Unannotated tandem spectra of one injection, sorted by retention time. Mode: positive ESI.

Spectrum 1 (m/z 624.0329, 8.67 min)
289.943 / 15; 331.953 / 20; 393.969 / 30; 413.976 / 22; 415.972 / 17; 455.983 / 21; 475.993 / 28; 477.989 / 46; 478.982 / 12; 540.005 / 112; 541.010 / 21; 558.015 / 42; 622.029 / 999; 624.033 / 27

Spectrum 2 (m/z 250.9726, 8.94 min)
113.964 / 108; 115.959 / 999; 116.967 / 117; 126.970 / 85; 132.975 / 85; 133.969 / 241; 139.038 / 88; 142.074 / 96; 149.951 / 102; 160.120 / 97; 161.102 / 99; 162.009 / 91; 178.920 / 93; 183.921 / 120; 188.897 / 112; 190.879 / 129; 190.933 / 99; 198.931 / 102

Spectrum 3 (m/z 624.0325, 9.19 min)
287.947 / 11; 289.942 / 11; 290.925 / 12; 291.935 / 11; 331.954 / 17; 351.959 / 17; 393.970 / 30; 413.975 / 26; 415.971 / 24; 455.985 / 32; 457.981 / 11; 475.994 / 30; 477.989 / 59; 540.005 / 141; 541.009 / 16; 558.015 / 47; 622.029 / 999; 624.033 / 24

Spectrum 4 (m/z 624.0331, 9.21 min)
289.943 / 15; 290.926 / 10; 331.952 / 20; 351.960 / 17; 352.941 / 10; 393.969 / 36; 413.975 / 21; 415.971 / 27; 455.987 / 26; 475.992 / 32; 477.987 / 48; 540.005 / 132; 541.007 / 21; 558.014 / 36; 622.029 / 999; 622.109 / 12; 624.033 / 29

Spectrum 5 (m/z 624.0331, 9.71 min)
269.939 / 13; 287.946 / 21; 291.938 / 13; 331.953 / 28; 333.950 / 13; 351.957 / 16; 393.972 / 49; 413.977 / 28; 415.974 / 25; 455.989 / 35; 457.982 / 14; 475.991 / 30; 477.987 / 87; 540.006 / 143; 541.007 / 21; 558.016 / 58; 622.029 / 999; 624.034 / 20

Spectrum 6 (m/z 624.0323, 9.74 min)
125.991 / 12; 247.933 / 11; 289.942 / 15; 331.953 / 29; 351.962 / 17; 393.972 / 35; 395.966 / 11; 413.976 / 25; 415.973 / 30; 455.987 / 29; 457.984 / 15; 475.993 / 41; 477.988 / 58; 540.005 / 159; 541.008 / 16; 558.017 / 58; 622.029 / 999; 624.032 / 23

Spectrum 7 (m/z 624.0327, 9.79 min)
125.991 / 15; 269.937 / 12; 287.950 / 14; 291.940 / 11; 331.952 / 23; 351.959 / 13; 393.970 / 39; 413.976 / 29; 415.974 / 25; 455.984 / 23; 457.983 / 16; 475.992 / 40; 477.987 / 68; 540.005 / 145; 541.005 / 27; 558.015 / 49; 622.029 / 999; 624.035 / 19

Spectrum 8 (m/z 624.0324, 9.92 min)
269.938 / 13; 287.949 / 12; 289.943 / 22; 331.954 / 28; 351.960 / 16; 353.952 / 15; 393.969 / 46; 413.973 / 32; 415.972 / 29; 455.988 / 37; 457.982 / 15; 475.993 / 41; 477.989 / 68; 540.004 / 140; 541.007 / 22; 558.018 / 59; 622.029 / 999; 624.032 / 31

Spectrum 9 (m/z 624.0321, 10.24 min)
267.941 / 12; 287.947 / 14; 289.943 / 13; 329.957 / 14; 331.954 / 21; 351.960 / 13; 393.970 / 39; 413.975 / 28; 415.972 / 19; 455.986 / 26; 457.984 / 15; 475.994 / 33; 477.988 / 37; 540.004 / 138; 541.005 / 21; 558.016 / 51; 622.029 / 999; 624.033 / 28

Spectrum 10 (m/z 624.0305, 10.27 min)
289.941 / 24; 290.925 / 14; 331.953 / 21; 351.960 / 15; 353.956 / 17; 373.964 / 11; 393.970 / 43; 413.975 / 23; 415.971 / 27; 455.987 / 27; 475.995 / 42; 477.989 / 73; 540.005 / 116; 541.008 / 13; 558.017 / 52; 559.017 / 12; 622.029 / 999; 624.032 / 30

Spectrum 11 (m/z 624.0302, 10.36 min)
248.920 / 11; 311.947 / 11; 329.956 / 12; 331.952 / 18; 351.960 / 16; 373.962 / 11; 393.970 / 42; 413.976 / 26; 415.968 / 19; 455.988 / 29; 475.990 / 31; 477.988 / 72; 478.990 / 13; 540.004 / 177; 541.005 / 20; 558.016 / 46; 622.028 / 999; 624.034 / 21

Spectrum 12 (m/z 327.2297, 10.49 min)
117.959 / 93; 137.098 / 101; 148.091 / 83; 149.023 / 93; 149.103 / 79; 161.060 / 76; 202.865 / 77; 207.128 / 81; 217.887 / 84; 228.892 / 112; 238.886 / 111; 242.165 / 76; 243.884 / 126; 261.898 / 74; 287.167 / 77; 294.094 / 88; 325.214 / 248; 327.230 / 999

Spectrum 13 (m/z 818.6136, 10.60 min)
107.090 / 60; 121.106 / 52; 135.121 / 68; 184.079 / 999; 185.080 / 115; 247.246 / 65; 265.259 / 98; 267.275 / 53; 339.300 / 73; 341.314 / 62; 629.570 / 122; 630.577 / 110; 631.582 / 324; 632.584 / 159; 633.597 / 533; 634.602 / 189; 635.608 / 63; 675.655 / 67

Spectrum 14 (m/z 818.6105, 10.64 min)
109.105 / 132; 123.119 / 72; 163.153 / 74; 184.079 / 999; 185.084 / 96; 265.261 / 122; 339.298 / 122; 352.290 / 85; 367.336 / 97; 605.588 / 84; 630.565 / 160; 631.584 / 425; 632.583 / 153; 633.600 / 698; 634.602 / 476; 635.599 / 128; 675.645 / 151; 676.652 / 73

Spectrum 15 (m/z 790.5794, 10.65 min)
95.087 / 32; 109.105 / 29; 121.104 / 30; 123.122 / 30; 135.121 / 28; 184.077 / 42; 247.248 / 43; 265.259 / 103; 267.274 / 95; 339.298 / 62; 341.313 / 82; 352.294 / 80; 354.308 / 29; 603.549 / 56; 604.551 / 29; 605.565 / 999; 606.569 / 386; 607.571 / 113

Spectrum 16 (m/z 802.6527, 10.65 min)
97.106 / 110; 102.056 / 77; 109.105 / 91; 155.014 / 83; 184.079 / 438; 308.295 / 139; 321.324 / 71; 323.326 / 88; 339.297 / 125; 340.310 / 87; 462.315 / 74; 605.560 / 137; 617.576 / 71; 619.566 / 80; 661.631 / 999; 661.708 / 125; 662.634 / 444; 663.634 / 106

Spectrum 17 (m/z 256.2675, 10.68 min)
93.073 / 65; 102.093 / 127; 115.968 / 71; 116.981 / 70; 140.991 / 75; 157.100 / 91; 170.994 / 66; 174.111 / 74; 176.986 / 132; 184.221 / 66; 189.003 / 72; 201.026 / 73; 204.878 / 65; 215.896 / 69; 225.081 / 69; 239.161 / 117; 241.155 / 66; 256.268 / 999

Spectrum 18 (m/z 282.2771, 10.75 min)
107.083 / 382; 131.087 / 434; 133.101 / 378; 135.116 / 725; 143.085 / 439; 145.061 / 369; 145.100 / 495; 159.082 / 999; 163.149 / 678; 169.096 / 656; 174.866 / 391; 192.873 / 525; 197.133 / 595; 201.124 / 400; 227.143 / 400; 229.154 / 495; 243.881 / 374; 267.202 / 400

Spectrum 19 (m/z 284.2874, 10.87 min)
133.099 / 245; 134.092 / 353; 135.077 / 268; 135.113 / 279; 143.081 / 253; 145.060 / 247; 145.096 / 393; 157.095 / 231; 159.112 / 203; 161.091 / 380; 171.112 / 181; 173.125 / 189; 199.144 / 200; 203.176 / 309; 229.150 / 230; 243.167 / 205; 282.214 / 179; 284.287 / 999

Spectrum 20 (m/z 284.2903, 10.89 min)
109.062 / 201; 109.101 / 263; 119.083 / 236; 121.099 / 208; 131.085 / 240; 135.113 / 242; 137.129 / 217; 145.100 / 300; 159.115 / 418; 171.113 / 235; 173.131 / 263; 175.105 / 235; 177.126 / 277; 201.122 / 269; 203.140 / 210; 215.891 / 212; 269.221 / 272; 284.290 / 999

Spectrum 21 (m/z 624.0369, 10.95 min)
287.947 / 11; 291.942 / 10; 331.957 / 14; 393.973 / 29; 413.981 / 18; 415.974 / 18; 455.991 / 28; 475.997 / 33; 477.993 / 54; 540.010 / 114; 541.014 / 15; 558.022 / 42; 622.034 / 999; 624.037 / 29

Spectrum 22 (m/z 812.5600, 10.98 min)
111.121 / 95; 184.077 / 999; 208.002 / 897; 264.273 / 92; 337.279 / 212; 338.282 / 77; 339.295 / 165; 341.312 / 142; 551.509 / 84; 605.563 / 192; 606.567 / 125; 627.545 / 253; 628.545 / 134; 629.561 / 340; 630.567 / 99; 631.580 / 216; 675.632 / 115; 812.555 / 160

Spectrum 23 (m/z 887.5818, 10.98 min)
95.087 / 85; 109.102 / 109; 176.160 / 79; 203.184 / 65; 267.273 / 83; 269.227 / 96; 283.023 / 999; 284.027 / 83; 341.311 / 541; 342.312 / 135; 603.547 / 133; 604.565 / 65; 605.560 / 279; 606.567 / 121; 627.548 / 679; 628.549 / 271; 629.561 / 368; 630.563 / 84

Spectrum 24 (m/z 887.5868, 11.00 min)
121.104 / 107; 131.088 / 78; 175.152 / 99; 184.080 / 178; 249.266 / 74; 269.238 / 90; 283.028 / 999; 283.110 / 71; 341.313 / 280; 342.316 / 153; 361.286 / 75; 603.554 / 71; 605.566 / 151; 625.525 / 92; 627.550 / 676; 628.557 / 309; 629.564 / 302; 887.580 / 141

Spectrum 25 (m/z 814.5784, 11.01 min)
184.078 / 999; 208.003 / 556; 337.283 / 80; 339.294 / 99; 341.315 / 95; 352.297 / 79; 605.562 / 136; 606.571 / 126; 627.549 / 238; 628.556 / 101; 629.569 / 285; 630.571 / 127; 631.583 / 356; 632.585 / 173; 633.597 / 256; 673.626 / 81; 675.637 / 176; 812.562 / 152

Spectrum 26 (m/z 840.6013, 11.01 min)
135.119 / 185; 146.941 / 132; 162.138 / 138; 184.079 / 999; 208.004 / 211; 265.255 / 120; 421.279 / 170; 577.537 / 454; 578.539 / 189; 579.548 / 172; 652.551 / 160; 653.573 / 271; 654.574 / 236; 655.581 / 630; 656.590 / 491; 657.597 / 273; 658.598 / 169; 659.615 / 371

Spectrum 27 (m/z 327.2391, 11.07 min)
93.083 / 96; 115.972 / 108; 122.116 / 101; 123.121 / 91; 135.121 / 101; 142.080 / 109; 145.127 / 104; 165.169 / 114; 179.186 / 96; 192.884 / 104; 202.871 / 135; 214.133 / 91; 232.865 / 107; 243.891 / 115; 257.278 / 153; 261.903 / 96; 303.298 / 124; 327.240 / 999

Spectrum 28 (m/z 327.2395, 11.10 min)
100.077 / 117; 102.063 / 119; 113.060 / 117; 115.100 / 139; 115.968 / 124; 149.025 / 119; 166.165 / 111; 183.090 / 115; 189.140 / 122; 207.140 / 126; 211.899 / 124; 215.890 / 135; 228.894 / 193; 230.881 / 117; 257.285 / 178; 308.214 / 115; 325.224 / 120; 327.240 / 999

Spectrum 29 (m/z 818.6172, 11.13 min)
109.104 / 65; 125.009 / 79; 137.137 / 74; 184.080 / 999; 185.084 / 171; 265.263 / 169; 341.319 / 66; 352.294 / 136; 369.349 / 67; 629.576 / 134; 630.573 / 152; 631.586 / 413; 632.589 / 194; 633.600 / 750; 634.606 / 342; 635.609 / 73; 675.651 / 107; 676.659 / 84

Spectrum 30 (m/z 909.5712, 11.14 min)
95.088 / 91; 118.093 / 91; 155.184 / 83; 195.147 / 78; 271.170 / 81; 283.028 / 999; 286.998 / 143; 341.314 / 95; 520.209 / 87; 625.289 / 107; 627.563 / 122; 628.623 / 85; 629.566 / 197; 630.625 / 102; 631.590 / 115; 649.533 / 245; 775.457 / 122; 909.578 / 107

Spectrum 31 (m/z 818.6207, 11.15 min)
109.105 / 83; 151.152 / 59; 184.080 / 999; 185.085 / 76; 208.006 / 92; 265.264 / 94; 266.266 / 53; 339.302 / 69; 342.322 / 59; 352.299 / 72; 369.354 / 73; 629.592 / 70; 630.576 / 66; 631.588 / 409; 632.591 / 169; 633.603 / 547; 634.611 / 335; 675.653 / 105

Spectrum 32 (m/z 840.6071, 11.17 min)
105.071 / 170; 137.136 / 160; 161.136 / 178; 184.079 / 999; 208.004 / 285; 341.318 / 178; 369.351 / 149; 575.527 / 157; 577.542 / 591; 578.545 / 347; 579.556 / 151; 605.573 / 138; 653.575 / 320; 655.593 / 769; 656.605 / 377; 657.606 / 401; 658.626 / 139; 659.619 / 389

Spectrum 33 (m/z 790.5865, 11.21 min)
95.089 / 36; 109.105 / 41; 135.122 / 20; 153.134 / 21; 184.080 / 35; 265.262 / 103; 267.276 / 52; 339.300 / 67; 341.317 / 80; 352.296 / 91; 353.298 / 36; 354.311 / 31; 421.284 / 21; 603.554 / 65; 604.555 / 54; 605.572 / 999; 606.574 / 423; 607.578 / 109

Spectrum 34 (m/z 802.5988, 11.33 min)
133.093 / 76; 165.153 / 75; 184.065 / 183; 265.240 / 120; 273.164 / 71; 279.278 / 100; 292.095 / 71; 308.280 / 108; 339.279 / 154; 340.275 / 72; 440.391 / 81; 603.531 / 110; 605.529 / 174; 619.534 / 122; 659.566 / 138; 661.585 / 999; 662.594 / 445; 663.590 / 158

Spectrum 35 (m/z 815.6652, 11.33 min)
109.098 / 88; 120.962 / 101; 184.066 / 999; 207.990 / 322; 264.259 / 142; 265.242 / 118; 341.294 / 124; 352.270 / 140; 605.532 / 175; 606.522 / 140; 627.505 / 92; 629.522 / 344; 630.524 / 161; 631.542 / 423; 632.543 / 96; 633.554 / 572; 634.563 / 133; 815.674 / 97

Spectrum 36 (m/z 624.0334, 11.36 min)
125.992 / 19; 269.936 / 17; 289.943 / 22; 291.941 / 27; 292.922 / 16; 331.957 / 26; 351.959 / 18; 393.969 / 46; 413.975 / 34; 415.973 / 29; 455.987 / 39; 475.994 / 46; 477.989 / 62; 540.006 / 167; 541.010 / 16; 558.015 / 53; 622.030 / 999; 624.037 / 37

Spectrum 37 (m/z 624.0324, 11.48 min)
245.938 / 10; 248.977 / 12; 291.937 / 11; 311.945 / 12; 331.956 / 19; 351.957 / 20; 391.974 / 11; 393.966 / 35; 413.975 / 18; 415.973 / 29; 455.987 / 26; 475.991 / 34; 477.989 / 62; 540.006 / 137; 541.009 / 12; 558.015 / 40; 622.029 / 999; 624.034 / 35

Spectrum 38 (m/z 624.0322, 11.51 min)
290.927 / 15; 331.956 / 29; 351.957 / 12; 371.972 / 12; 393.968 / 47; 395.967 / 13; 413.974 / 25; 415.970 / 19; 455.988 / 38; 457.978 / 16; 475.994 / 32; 477.989 / 66; 540.004 / 138; 541.014 / 15; 558.017 / 49; 559.020 / 12; 622.029 / 999; 624.032 / 35

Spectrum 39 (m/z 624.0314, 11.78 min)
269.934 / 12; 290.925 / 14; 331.953 / 21; 351.960 / 16; 393.969 / 42; 413.975 / 24; 415.972 / 28; 455.987 / 37; 457.981 / 15; 475.992 / 40; 477.987 / 62; 540.005 / 156; 541.009 / 18; 558.015 / 47; 602.019 / 12; 622.029 / 999; 622.126 / 19; 624.035 / 39

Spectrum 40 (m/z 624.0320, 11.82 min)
125.992 / 14; 289.943 / 15; 309.953 / 15; 311.948 / 14; 331.956 / 25; 351.959 / 21; 393.970 / 37; 413.976 / 34; 415.971 / 32; 455.988 / 40; 457.983 / 15; 475.991 / 51; 477.989 / 68; 540.005 / 139; 541.005 / 23; 558.015 / 45; 622.029 / 999; 624.034 / 25

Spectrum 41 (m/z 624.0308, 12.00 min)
125.991 / 12; 291.940 / 11; 331.954 / 16; 349.961 / 10; 351.959 / 12; 393.971 / 31; 413.976 / 23; 415.975 / 25; 455.986 / 35; 457.980 / 13; 475.994 / 35; 477.990 / 56; 478.990 / 11; 540.005 / 143; 541.008 / 20; 558.016 / 49; 622.029 / 999; 624.032 / 23

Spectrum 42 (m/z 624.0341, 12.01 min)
125.992 / 12; 269.937 / 11; 289.943 / 13; 290.929 / 12; 331.953 / 13; 351.959 / 15; 373.962 / 13; 393.970 / 34; 413.975 / 21; 415.969 / 22; 455.985 / 31; 475.992 / 42; 477.988 / 54; 540.006 / 135; 541.006 / 17; 558.017 / 47; 622.029 / 999; 624.033 / 32

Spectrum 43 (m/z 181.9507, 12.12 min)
95.971 / 138; 97.886 / 90; 97.969 / 999; 98.894 / 118; 98.971 / 99; 100.932 / 399; 108.962 / 90; 113.965 / 162; 118.943 / 112; 125.966 / 88; 126.970 / 88; 136.967 / 97; 139.926 / 104; 141.958 / 130; 153.068 / 90; 158.922 / 93; 159.969 / 107; 167.912 / 102

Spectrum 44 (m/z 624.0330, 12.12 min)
269.938 / 12; 289.943 / 17; 331.953 / 19; 351.962 / 17; 393.970 / 40; 413.975 / 19; 415.971 / 23; 455.987 / 30; 457.981 / 13; 475.992 / 24; 477.989 / 57; 478.988 / 11; 540.005 / 124; 541.008 / 16; 558.016 / 53; 622.029 / 999; 624.031 / 22

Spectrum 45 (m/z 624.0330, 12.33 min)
269.935 / 13; 287.948 / 13; 289.944 / 15; 331.957 / 20; 351.958 / 16; 353.953 / 12; 393.969 / 31; 413.975 / 22; 415.971 / 20; 455.987 / 32; 457.984 / 15; 475.994 / 33; 477.989 / 57; 540.005 / 149; 541.007 / 22; 558.015 / 55; 622.029 / 999; 624.034 / 22

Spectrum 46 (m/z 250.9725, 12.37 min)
99.986 / 170; 113.962 / 269; 115.959 / 999; 115.989 / 123; 116.960 / 200; 133.971 / 153; 146.909 / 117; 149.885 / 120; 167.914 / 348; 170.960 / 312; 177.910 / 199; 185.929 / 247; 189.877 / 127; 200.868 / 149; 203.938 / 113; 207.886 / 125; 209.955 / 123; 211.031 / 113

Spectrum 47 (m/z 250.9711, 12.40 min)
113.963 / 171; 115.960 / 999; 116.960 / 66; 121.027 / 70; 131.991 / 67; 133.971 / 171; 156.066 / 66; 162.888 / 79; 164.929 / 69; 167.914 / 143; 168.914 / 129; 178.929 / 67; 190.881 / 72; 203.916 / 75; 203.939 / 98; 209.080 / 77; 213.870 / 73; 221.891 / 72

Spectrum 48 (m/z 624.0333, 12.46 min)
269.936 / 10; 289.942 / 15; 331.953 / 22; 351.959 / 16; 393.969 / 38; 413.976 / 21; 415.970 / 19; 455.986 / 27; 475.996 / 28; 477.988 / 71; 540.006 / 144; 541.007 / 23; 558.016 / 53; 622.029 / 999; 624.030 / 27

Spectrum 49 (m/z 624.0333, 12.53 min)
331.954 / 21; 351.959 / 14; 393.971 / 38; 413.976 / 28; 415.972 / 29; 455.986 / 25; 457.985 / 12; 475.993 / 30; 477.987 / 56; 478.986 / 10; 540.004 / 143; 541.007 / 18; 558.016 / 42; 622.029 / 999; 624.033 / 23

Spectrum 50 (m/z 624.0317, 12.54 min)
269.937 / 10; 289.943 / 16; 331.954 / 25; 351.959 / 19; 353.955 / 11; 393.970 / 39; 413.975 / 21; 415.972 / 16; 455.985 / 29; 457.981 / 11; 475.993 / 31; 477.988 / 78; 478.992 / 11; 540.005 / 155; 541.008 / 20; 558.016 / 49; 622.029 / 999; 624.034 / 24

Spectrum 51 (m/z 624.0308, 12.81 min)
290.925 / 12; 291.939 / 10; 331.954 / 16; 351.958 / 12; 353.955 / 12; 393.971 / 38; 413.975 / 23; 415.974 / 25; 455.985 / 39; 475.993 / 26; 477.987 / 53; 540.005 / 133; 541.006 / 18; 558.015 / 51; 622.029 / 999; 624.034 / 27

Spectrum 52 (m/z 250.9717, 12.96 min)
113.964 / 214; 114.962 / 123; 115.959 / 999; 116.961 / 133; 117.996 / 86; 133.971 / 557; 149.115 / 86; 166.019 / 91; 168.920 / 122; 168.961 / 138; 183.934 / 94; 192.949 / 102; 198.926 / 86; 203.935 / 127; 217.877 / 86; 228.910 / 88; 229.934 / 101; 246.967 / 94

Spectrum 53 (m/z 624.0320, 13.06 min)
269.936 / 10; 329.956 / 11; 331.952 / 16; 351.959 / 16; 393.970 / 38; 413.977 / 16; 415.969 / 19; 455.987 / 29; 475.990 / 36; 477.988 / 45; 540.005 / 116; 541.006 / 10; 558.014 / 42; 622.029 / 999; 624.031 / 21

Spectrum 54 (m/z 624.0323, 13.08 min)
289.945 / 12; 331.954 / 25; 351.959 / 13; 393.970 / 51; 411.980 / 12; 413.975 / 31; 415.973 / 18; 455.986 / 33; 475.993 / 33; 477.988 / 69; 540.005 / 151; 541.005 / 28; 558.013 / 53; 622.029 / 999; 624.034 / 33

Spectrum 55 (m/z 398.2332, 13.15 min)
115.959 / 999; 116.975 / 186; 133.970 / 236; 142.010 / 168; 182.079 / 160; 197.004 / 131; 229.916 / 148; 238.881 / 135; 247.933 / 251; 276.965 / 133; 287.950 / 128; 288.931 / 146; 330.933 / 146; 331.948 / 195; 333.952 / 128; 352.939 / 155; 393.970 / 143; 395.975 / 138

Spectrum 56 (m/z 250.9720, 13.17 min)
105.069 / 138; 114.964 / 87; 115.959 / 999; 116.960 / 195; 131.975 / 90; 133.970 / 608; 140.917 / 80; 149.980 / 91; 151.983 / 100; 164.932 / 102; 168.917 / 91; 173.066 / 102; 178.973 / 80; 193.132 / 84; 194.953 / 95; 195.098 / 104; 196.124 / 100; 209.080 / 102

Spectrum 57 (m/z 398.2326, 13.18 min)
111.080 / 174; 113.968 / 118; 115.959 / 999; 115.979 / 123; 131.976 / 180; 133.969 / 439; 186.963 / 118; 220.870 / 205; 229.922 / 193; 264.931 / 121; 268.173 / 188; 301.871 / 128; 311.947 / 135; 312.922 / 145; 313.210 / 177; 329.955 / 142; 331.953 / 182; 373.956 / 213

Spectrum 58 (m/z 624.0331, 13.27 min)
125.991 / 12; 289.944 / 13; 290.927 / 11; 331.955 / 14; 351.959 / 12; 353.955 / 12; 393.972 / 36; 413.978 / 25; 415.972 / 27; 455.987 / 28; 457.982 / 13; 475.991 / 35; 477.988 / 58; 540.005 / 149; 541.008 / 19; 558.017 / 53; 622.029 / 999; 624.032 / 23

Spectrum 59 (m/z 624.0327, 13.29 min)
269.936 / 11; 289.942 / 17; 331.954 / 16; 351.959 / 22; 352.945 / 12; 393.969 / 34; 413.975 / 23; 415.972 / 30; 455.987 / 39; 457.979 / 12; 475.993 / 33; 477.989 / 54; 478.987 / 13; 540.005 / 133; 541.009 / 19; 558.014 / 48; 622.029 / 999; 624.033 / 27

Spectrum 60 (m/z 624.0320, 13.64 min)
269.937 / 13; 289.942 / 19; 331.954 / 29; 349.963 / 12; 351.958 / 15; 353.955 / 18; 393.971 / 36; 413.976 / 23; 415.973 / 26; 455.989 / 34; 457.980 / 11; 475.992 / 38; 477.990 / 66; 540.005 / 164; 541.010 / 19; 558.015 / 60; 622.029 / 999; 624.034 / 22

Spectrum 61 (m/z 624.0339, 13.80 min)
289.942 / 12; 290.924 / 10; 311.947 / 10; 331.955 / 16; 351.962 / 13; 393.969 / 38; 413.976 / 27; 415.972 / 21; 455.986 / 24; 475.991 / 47; 477.988 / 55; 540.005 / 134; 541.007 / 23; 558.017 / 54; 622.030 / 999; 624.033 / 27

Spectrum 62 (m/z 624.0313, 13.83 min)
125.992 / 15; 269.937 / 12; 289.945 / 11; 291.940 / 13; 331.954 / 27; 351.962 / 17; 352.943 / 12; 393.970 / 38; 413.976 / 22; 415.971 / 27; 455.988 / 26; 475.991 / 31; 477.988 / 52; 540.005 / 148; 541.006 / 16; 558.013 / 44; 622.029 / 999; 624.033 / 25

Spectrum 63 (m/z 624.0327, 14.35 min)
168.001 / 17; 247.933 / 16; 289.941 / 20; 290.924 / 12; 331.956 / 27; 351.961 / 23; 393.971 / 33; 411.979 / 11; 413.976 / 29; 415.972 / 28; 455.987 / 23; 475.992 / 29; 477.989 / 62; 540.005 / 156; 541.006 / 14; 558.015 / 62; 622.030 / 999; 624.032 / 24

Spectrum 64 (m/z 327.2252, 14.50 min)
135.113 / 115; 145.996 / 107; 149.018 / 169; 151.145 / 109; 153.003 / 115; 153.069 / 125; 154.008 / 115; 187.873 / 109; 202.048 / 112; 210.877 / 170; 211.878 / 154; 214.005 / 130; 223.045 / 123; 241.945 / 120; 261.893 / 148; 280.167 / 165; 325.209 / 130; 327.226 / 999

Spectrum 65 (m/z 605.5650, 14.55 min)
109.106 / 94; 118.856 / 53; 119.090 / 54; 128.156 / 56; 135.121 / 93; 153.004 / 58; 277.150 / 58; 301.151 / 305; 315.189 / 56; 325.224 / 95; 327.137 / 69; 327.238 / 999; 328.240 / 292; 329.255 / 92; 381.042 / 64; 410.998 / 62; 603.546 / 74; 605.568 / 178

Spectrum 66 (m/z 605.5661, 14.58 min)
109.106 / 72; 123.122 / 44; 135.119 / 123; 139.052 / 44; 155.151 / 44; 161.142 / 46; 184.077 / 72; 277.152 / 43; 301.151 / 178; 311.274 / 50; 325.226 / 72; 327.238 / 999; 328.243 / 268; 329.247 / 115; 330.245 / 59; 603.419 / 50; 603.565 / 51; 605.568 / 83

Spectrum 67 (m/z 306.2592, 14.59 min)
105.072 / 206; 107.090 / 206; 109.105 / 156; 119.088 / 154; 121.105 / 142; 133.108 / 134; 145.105 / 389; 147.121 / 141; 159.121 / 304; 171.121 / 132; 173.137 / 266; 174.139 / 128; 199.153 / 190; 201.170 / 999; 202.172 / 135; 229.203 / 144; 269.233 / 306; 287.244 / 279

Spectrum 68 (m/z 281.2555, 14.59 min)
112.945 / 76; 121.031 / 74; 121.105 / 131; 122.036 / 68; 133.104 / 93; 135.121 / 123; 147.122 / 90; 149.028 / 999; 149.166 / 75; 150.031 / 315; 163.151 / 89; 167.150 / 59; 197.136 / 95; 208.890 / 63; 218.876 / 86; 223.121 / 61; 225.135 / 84; 234.150 / 95

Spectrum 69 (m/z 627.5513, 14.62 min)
105.075 / 43; 274.099 / 44; 301.152 / 59; 305.255 / 73; 321.209 / 60; 321.247 / 133; 322.252 / 45; 325.224 / 50; 327.239 / 999; 328.242 / 252; 341.316 / 83; 349.244 / 68; 351.258 / 58; 409.042 / 42; 624.046 / 56; 624.392 / 48; 624.649 / 58; 625.651 / 49

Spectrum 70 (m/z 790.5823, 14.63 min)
109.106 / 22; 111.121 / 29; 135.122 / 24; 149.138 / 24; 165.168 / 28; 184.082 / 31; 247.249 / 33; 265.260 / 84; 266.261 / 30; 267.275 / 68; 339.298 / 57; 341.315 / 65; 352.296 / 110; 603.548 / 70; 604.555 / 34; 605.567 / 999; 606.571 / 428; 607.571 / 106

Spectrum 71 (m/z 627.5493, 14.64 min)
131.090 / 52; 215.105 / 53; 301.152 / 87; 305.249 / 78; 321.249 / 139; 325.220 / 76; 327.239 / 999; 327.321 / 52; 328.240 / 62; 341.323 / 120; 349.245 / 52; 351.261 / 85; 414.350 / 53; 495.808 / 54; 603.396 / 49; 624.048 / 145; 624.411 / 59; 625.049 / 79

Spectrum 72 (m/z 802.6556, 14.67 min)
109.105 / 140; 111.120 / 83; 123.122 / 180; 135.119 / 67; 168.074 / 91; 184.080 / 352; 264.273 / 143; 265.259 / 130; 367.313 / 78; 397.383 / 67; 474.165 / 82; 605.564 / 111; 619.582 / 203; 620.584 / 111; 659.618 / 166; 661.632 / 999; 662.633 / 476; 663.647 / 146

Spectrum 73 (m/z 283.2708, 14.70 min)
105.072 / 999; 107.088 / 755; 109.105 / 841; 115.969 / 606; 119.086 / 796; 121.103 / 778; 135.120 / 741; 142.083 / 484; 161.098 / 800; 171.122 / 524; 173.137 / 750; 177.133 / 832; 185.135 / 511; 187.117 / 502; 192.878 / 520; 211.151 / 542; 223.162 / 520; 225.173 / 520

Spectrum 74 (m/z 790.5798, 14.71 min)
109.105 / 29; 137.138 / 26; 149.136 / 26; 151.152 / 31; 184.077 / 44; 247.249 / 26; 265.258 / 92; 267.275 / 70; 339.298 / 80; 341.313 / 81; 352.293 / 93; 353.297 / 35; 354.311 / 38; 603.547 / 55; 604.550 / 39; 605.566 / 999; 606.568 / 427; 607.572 / 101

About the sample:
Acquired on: maXis
Run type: blank
Method: aqueous extract, maXis
Title: Human dataset
Accession: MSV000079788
